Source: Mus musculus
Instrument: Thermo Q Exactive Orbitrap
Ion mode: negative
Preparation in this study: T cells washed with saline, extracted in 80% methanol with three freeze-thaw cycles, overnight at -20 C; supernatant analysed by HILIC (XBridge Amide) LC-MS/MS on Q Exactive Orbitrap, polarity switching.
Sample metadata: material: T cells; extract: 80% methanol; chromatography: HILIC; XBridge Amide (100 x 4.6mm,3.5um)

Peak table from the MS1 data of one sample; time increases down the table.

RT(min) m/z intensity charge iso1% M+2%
9.84 133.0209 2.9e5 - - -
9.84 275.0214 2.5e5 - - -
9.84 304.9916 1.9e5 - - -
9.84 89.0472 1.7e5 - - -
9.84 215.0173 1.3e5 - - -
9.84 130.1272 1.3e5 - - -
9.84 133.0305 1.0e5 - - -
9.84 133.0034 1.0e5 3 40 -
9.84 274.0250 4.4e4 - - -
9.84 297.2434 3.5e4 - - -
9.84 119.0697 2.8e4 - - -
9.84 203.1036 2.4e4 - - -
9.84 198.1136 2.3e4 - - -
9.87 132.9721 2.8e5 - - -
9.87 133.0543 2.2e5 - - -
9.87 133.0240 1.4e5 - - -
9.87 89.0014 1.4e5 - - -
9.87 416.0221 1.0e5 - - -
9.87 143.0713 8.8e4 - - -
9.87 253.0497 8.5e4 - - -
9.87 249.0548 7.6e4 - - -
9.87 230.9910 6.2e4 - - -
9.87 308.9919 5.2e4 - - -
9.87 206.9467 4.9e4 - - -
9.87 180.0778 3.6e4 - - -
9.87 115.0764 3.3e4 - - -
9.87 137.0437 3.0e4 - - -
9.87 116.0573 2.7e4 - - -
9.90 130.0913 3.1e5 - - -
9.90 130.0825 2.8e5 - - -
9.90 133.0055 1.3e5 - - -
9.90 228.9288 4.5e4 - - -
9.90 119.0393 4.2e4 - - -
9.90 268.9469 4.1e4 - - -
9.90 132.9923 4.1e4 - - -
9.90 86.0250 3.3e4 - - -
9.90 129.0323 3.0e4 - - -
9.90 163.0806 2.8e4 - - -
9.90 66.0178 2.0e4 - - -
9.92 120.0383 3.1e5 - - -
9.92 259.1085 1.5e5 - - -
9.92 252.9729 7.3e4 - - -
9.92 136.0218 5.2e4 - - -
9.92 224.1038 5.0e4 - - -
9.92 116.1050 4.4e4 - - -
9.92 187.1339 4.4e4 - - -
9.92 158.9950 3.7e4 - - -
9.92 195.0776 3.6e4 - - -
9.92 165.0193 2.6e4 - - -
9.95 89.0151 1.1e5 - - -
9.95 284.2675 6.1e4 - - -
9.95 146.0823 3.4e4 - - -
9.95 233.1544 3.2e4 - - -
9.95 244.9026 2.4e4 - - -
9.95 182.0572 2.3e4 - - -
9.95 82.0301 2.2e4 - - -
9.98 116.0757 9.3e4 - - -
9.98 156.9976 5.4e4 - - -
9.98 129.0608 3.6e4 - - -
9.98 89.9959 2.8e4 - - -
10.01 89.0023 1.9e5 - - -
10.01 134.8946 1.3e5 - - -
10.01 130.0471 1.2e5 - - -
10.01 200.0541 6.4e4 - - -
10.01 216.0279 5.8e4 - - -
10.01 403.5556 5.5e4 - - -
10.01 185.1182 3.7e4 - - -
10.01 207.0885 3.4e4 - - -
10.01 211.0723 3.3e4 - - -
10.01 274.1194 2.7e4 - - -
10.04 129.0194 3.1e5 - - -
10.04 116.0675 8.3e4 - - -
10.04 118.9998 2.5e4 - - -
10.06 144.0778 3.9e4 - - -
10.06 152.0022 3.3e4 - - -
10.09 89.1129 2.6e5 - - -
10.09 143.0825 3.4e4 - - -
10.12 89.0219 3.5e5 - - -
10.12 130.0823 2.7e5 - - -
10.12 146.0390 2.1e5 - - -
10.12 132.8520 2.0e5 - - -
10.12 146.2314 1.3e5 - - -
10.12 133.0022 8.0e4 - - -
10.12 145.8595 6.8e4 - - -
10.12 157.1234 6.3e4 - - -
10.12 184.0727 5.6e4 - - -
10.12 145.8622 4.9e4 - - -
10.12 132.6933 3.4e4 - - -
10.12 128.0747 3.0e4 - - -
10.15 308.9920 3.8e5 - - -
10.15 328.0585 2.5e5 1 11 -
10.15 613.1630 2.3e5 1 35 -
10.15 133.0538 2.1e5 - - -
10.15 147.0430 1.6e5 - - -
10.15 132.9976 1.5e5 - - -
10.15 491.0852 1.3e5 - - -
10.15 293.0989 1.2e5 - - -
10.15 475.1115 9.3e4 - - -
10.15 651.1189 9.0e4 - - -
10.15 89.0341 8.9e4 - - -
